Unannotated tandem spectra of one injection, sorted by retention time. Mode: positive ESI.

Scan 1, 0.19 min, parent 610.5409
strong (>30%): 313.2126 354.9780
medium (5-30%): 281.1827 337.2458 370.8435 575.4428 576.7225 593.2244
weak (<5%): 267.0711

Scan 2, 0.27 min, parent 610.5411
strong (>30%): 313.1938 354.9702 575.4051
medium (5-30%): 267.0153 281.1418 311.1679 337.1786 339.2152 458.8027 542.8515 592.6387 593.3967
weak (<5%): 370.9374 526.6981

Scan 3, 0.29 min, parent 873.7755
strong (>30%): 856.5508
medium (5-30%): 574.4979 575.5546 576.5126 599.3936 600.4418 602.4858 838.6696
weak (<5%): 573.4758

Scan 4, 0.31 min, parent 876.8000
strong (>30%): 577.3991 602.5485 603.4243 859.5722
medium (5-30%): 575.4615 576.5098 578.5580 579.4744 601.5109
weak (<5%): 841.4520

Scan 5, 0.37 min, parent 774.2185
strong (>30%): 756.6152
medium (5-30%): 475.6817 476.4088 477.4617 478.4103 500.2305 517.9951 598.2974 692.4053 738.4667 742.5962 752.1290 755.4551 756.0523

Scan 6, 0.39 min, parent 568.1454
strong (>30%): 549.2983
medium (5-30%): 245.0947 257.1786 267.2541 353.1841 411.1779 485.3299 504.4635 550.4484 551.1874
weak (<5%): 312.9580 435.9561 466.1422 532.0416

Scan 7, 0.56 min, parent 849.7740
strong (>30%): 575.4280 576.4546
medium (5-30%): 549.4355 550.3901 551.4133 552.3770 577.5160 578.4387 832.5922

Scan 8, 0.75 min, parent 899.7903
strong (>30%): 600.4687 602.3994 882.6453
medium (5-30%): 599.3677 601.3646 604.5596 864.7292 881.8650
weak (<5%): 626.7703

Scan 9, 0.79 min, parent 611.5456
strong (>30%): 355.0712 356.0160
medium (5-30%): 221.1499 267.0198 268.0507 313.1786 314.1433 338.4113 357.0681 371.9046 415.8966 576.5204 577.6176 593.7849

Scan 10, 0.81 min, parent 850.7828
strong (>30%): 551.4353 577.4455
medium (5-30%): 550.4699 552.4070 553.4372 576.4529 578.4823 833.5628
weak (<5%): 579.4487

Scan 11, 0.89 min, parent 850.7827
strong (>30%): 551.3721 577.4496
medium (5-30%): 550.3440 552.5043 553.4281 575.4579 576.4854 833.4626
weak (<5%): 578.4805 579.4941

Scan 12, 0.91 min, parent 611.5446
strong (>30%): 355.0501 355.9972
medium (5-30%): 221.1243 222.1586 268.0442 282.0204 313.3073 314.2471 337.2070 371.9353 576.4257 594.5034

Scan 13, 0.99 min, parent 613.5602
strong (>30%): 313.1762 314.2294 356.0067 357.0948 358.0720 578.4845 596.2831
medium (5-30%): 339.2553 340.0326 342.1761 354.9698 466.3632 566.8728 595.5392

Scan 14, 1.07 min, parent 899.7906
strong (>30%): 600.4996 882.6223
medium (5-30%): 599.3854 601.5757 602.5037
weak (<5%): 578.4455

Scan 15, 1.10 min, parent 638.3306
strong (>30%): 341.3728 365.2563 603.5494 621.2053
medium (5-30%): 262.2584 339.2999 367.2264 449.2715 463.3908 477.4028 575.5562 602.8096 620.4526 626.1034

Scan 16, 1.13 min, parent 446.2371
strong (>30%): 387.0244 429.2790 430.0758
medium (5-30%): 342.0586 386.4697 411.4291 428.2738

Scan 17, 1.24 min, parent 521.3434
strong (>30%): 184.0891 503.2866
medium (5-30%): 185.0486 502.3445

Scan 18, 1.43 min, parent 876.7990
strong (>30%): 577.4379 603.4512 859.5610
medium (5-30%): 575.3789 576.3662 578.3842 579.5374 602.4504
weak (<5%): 841.6561

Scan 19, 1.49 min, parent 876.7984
strong (>30%): 577.3918 603.4620 859.5809
medium (5-30%): 575.3975 576.4824 578.4301 579.5375 601.4622 602.4553 841.6935

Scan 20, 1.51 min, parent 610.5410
strong (>30%): 354.9748
medium (5-30%): 266.9472 281.1487 313.1969 337.2041 371.0888 575.5305 593.3374

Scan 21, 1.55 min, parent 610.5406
strong (>30%): 354.9763
medium (5-30%): 221.1149 281.0071 313.2993 337.3037 575.4374 592.5784 593.2288
weak (<5%): 267.0286 370.9429

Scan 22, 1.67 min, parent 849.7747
strong (>30%): 552.4323 575.4529 576.4402
medium (5-30%): 549.4020 550.5024 551.4453 577.5605 578.5935 832.3910

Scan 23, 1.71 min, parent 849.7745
strong (>30%): 552.4443 575.4755 576.4340
medium (5-30%): 549.4016 550.4403 551.4584 577.4292 578.4505 832.4836
weak (<5%): 604.5687

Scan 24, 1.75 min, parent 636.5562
strong (>30%): 601.4625 619.5289
medium (5-30%): 337.3335 339.3835 618.9106
weak (<5%): 365.3104

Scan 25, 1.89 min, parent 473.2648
strong (>30%): 320.7548 356.9891 415.0617 427.0327 428.1313
medium (5-30%): 199.1174 230.8677 311.1704 317.2774 325.3217 417.3251 437.3188 438.3174 455.1904

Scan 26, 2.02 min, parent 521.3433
strong (>30%): 184.0568 503.2817
medium (5-30%): 185.0528 502.3105

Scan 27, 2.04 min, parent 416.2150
strong (>30%): 119.1045 120.1178
medium (5-30%): 127.0463 133.0920 277.9531 295.0585 296.0038

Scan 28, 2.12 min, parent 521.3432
strong (>30%): 184.0650 503.2735
medium (5-30%): 185.0500 502.2580

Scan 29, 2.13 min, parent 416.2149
strong (>30%): 119.1112 120.1223
medium (5-30%): 127.0444 133.0631 295.0007 295.9878

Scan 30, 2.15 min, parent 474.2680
strong (>30%): 413.5066 415.2755 429.1178 431.2990 439.2279 456.3547
medium (5-30%): 210.1394 327.4038 341.3266 387.0909 416.1354 427.7695 431.9493 439.7668

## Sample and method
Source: Mus musculus
Instrument: LTQ-FT Thermo Scientific
Sample: genotype: wild type; treatment: fasted, normal chow diet; method: phospholipid positive mode LC-MS, FT-ICR; material: hepatocyte lipid droplets
Data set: MetaboLights MTBLS26 - GNPS Lipidomic analysis of lipid droplets from murine hepatocytes reveals distinct signatures for nutritional stress.
